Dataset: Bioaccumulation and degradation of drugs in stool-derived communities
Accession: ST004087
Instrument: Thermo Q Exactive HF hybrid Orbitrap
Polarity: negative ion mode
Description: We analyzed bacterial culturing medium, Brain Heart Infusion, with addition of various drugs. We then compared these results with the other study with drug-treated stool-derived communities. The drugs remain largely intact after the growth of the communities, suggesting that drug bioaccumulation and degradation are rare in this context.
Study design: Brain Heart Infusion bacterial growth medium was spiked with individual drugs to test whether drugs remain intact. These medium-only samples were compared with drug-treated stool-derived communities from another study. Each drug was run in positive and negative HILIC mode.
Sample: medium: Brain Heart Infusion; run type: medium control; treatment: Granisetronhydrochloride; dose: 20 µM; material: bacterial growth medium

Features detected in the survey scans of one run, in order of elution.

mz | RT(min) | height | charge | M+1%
288.109 | 1.67 | 2.6e5 | - | -
281.044 | 1.67 | 1.4e5 | - | -
379.082 | 1.68 | 4.3e5 | - | -
475.103 | 1.68 | 1.4e5 | - | -
121.299 | 1.68 | 1.4e5 | - | -
200.092 | 1.68 | 1.4e5 | - | -
453.082 | 1.68 | 1.3e5 | - | -
342.987 | 1.69 | 1.2e6 | 1 | 12
495.118 | 1.69 | 1.0e6 | 1 | 22
333.094 | 1.69 | 7.8e5 | - | -
388.993 | 1.69 | 3.6e5 | - | -
471.173 | 1.69 | 3.0e5 | - | -
371.071 | 1.69 | 2.7e5 | - | -
534.294 | 1.69 | 2.5e5 | - | -
234.956 | 1.69 | 2.4e5 | - | -
517.215 | 1.69 | 2.0e5 | - | -
181.036 | 1.69 | 2.0e5 | - | -
496.157 | 1.69 | 1.6e5 | - | -
291.083 | 1.69 | 1.4e5 | - | -
347.073 | 1.69 | 1.1e6 | - | -
110.024 | 1.69 | 8.9e5 | - | -
60.766 | 1.69 | 8.4e5 | - | -
200.056 | 1.69 | 7.5e5 | - | -
60.765 | 1.69 | 6.0e5 | - | -
72.268 | 1.69 | 5.3e5 | - | -
452.131 | 1.69 | 5.2e5 | 1 | 25
339.065 | 1.69 | 5.2e5 | - | -
244.059 | 1.69 | 5.0e5 | - | -
72.266 | 1.69 | 4.6e5 | - | -
405.115 | 1.69 | 4.3e5 | - | -
311.050 | 1.69 | 4.3e5 | - | -
92.024 | 1.69 | 3.8e5 | - | -
103.003 | 1.69 | 3.7e5 | - | -
459.174 | 1.69 | 3.3e5 | - | -
361.089 | 1.69 | 2.6e5 | - | -
413.183 | 1.69 | 2.6e5 | - | -
487.133 | 1.69 | 2.1e5 | - | -
432.126 | 1.69 | 2.1e5 | - | -
100.003 | 1.69 | 2.1e5 | - | -
529.125 | 1.69 | 1.9e5 | - | -
292.083 | 1.69 | 1.8e5 | - | -
66.143 | 1.69 | 1.6e5 | - | -
437.241 | 1.69 | 1.4e5 | - | -
542.226 | 1.69 | 1.3e5 | - | -
89.264 | 1.69 | 1.3e5 | - | -
327.024 | 1.70 | 1.3e6 | 1 | 13
448.157 | 1.70 | 8.8e5 | 1 | 26
244.082 | 1.70 | 5.7e5 | - | -
385.089 | 1.70 | 4.4e5 | - | -
152.035 | 1.70 | 3.4e5 | - | -
381.061 | 1.70 | 3.3e5 | - | -
389.062 | 1.70 | 2.5e5 | - | -
494.122 | 1.70 | 2.2e5 | - | -
184.958 | 1.70 | 2.0e5 | - | -
391.136 | 1.70 | 2.0e5 | - | -
302.560 | 1.70 | 1.9e5 | - | -
472.104 | 1.70 | 1.7e5 | - | -
153.030 | 1.70 | 1.6e5 | - | -
445.104 | 1.70 | 1.3e5 | - | -
379.101 | 1.71 | 1.0e6 | 1 | 16
518.146 | 1.71 | 6.4e5 | - | -
451.067 | 1.71 | 5.6e5 | - | -
141.019 | 1.71 | 3.8e5 | - | -
503.200 | 1.71 | 3.6e5 | - | -
493.125 | 1.71 | 2.8e5 | - | -
504.184 | 1.71 | 2.5e5 | - | -
507.141 | 1.71 | 1.7e5 | - | -
363.029 | 1.71 | 1.5e5 | - | -
370.198 | 1.71 | 1.4e5 | - | -
182.045 | 1.71 | 1.4e5 | - | -
485.081 | 1.71 | 1.3e5 | - | -
61.987 | 1.71 | 8.4e5 | - | -
322.105 | 1.71 | 7.1e5 | 1 | 18
260.114 | 1.71 | 5.9e5 | - | -
262.039 | 1.71 | 5.6e5 | - | -
136.028 | 1.71 | 5.3e5 | - | -
118.040 | 1.71 | 4.7e5 | - | -
245.114 | 1.71 | 3.9e5 | - | -
276.060 | 1.71 | 3.8e5 | - | -
317.978 | 1.71 | 3.6e5 | - | -
358.198 | 1.71 | 3.5e5 | - | -
244.130 | 1.71 | 2.8e5 | - | -
344.074 | 1.71 | 2.4e5 | - | -
489.184 | 1.71 | 2.3e5 | - | -
206.749 | 1.71 | 2.0e5 | - | -
572.258 | 1.71 | 2.0e5 | - | -
173.926 | 1.71 | 1.6e5 | - | -
331.022 | 1.71 | 1.6e5 | - | -
313.013 | 1.71 | 1.6e5 | - | -
220.065 | 1.71 | 1.6e5 | - | -
296.125 | 1.71 | 1.5e5 | - | -
169.098 | 1.72 | 7.3e5 | - | -
435.119 | 1.72 | 6.2e5 | - | -
354.106 | 1.72 | 5.2e5 | - | -
335.111 | 1.72 | 2.6e5 | - | -
347.111 | 1.72 | 2.5e5 | - | -
349.127 | 1.72 | 2.5e5 | - | -
490.194 | 1.72 | 2.5e5 | - | -
279.059 | 1.72 | 2.2e5 | - | -
313.650 | 1.72 | 2.0e5 | - | -
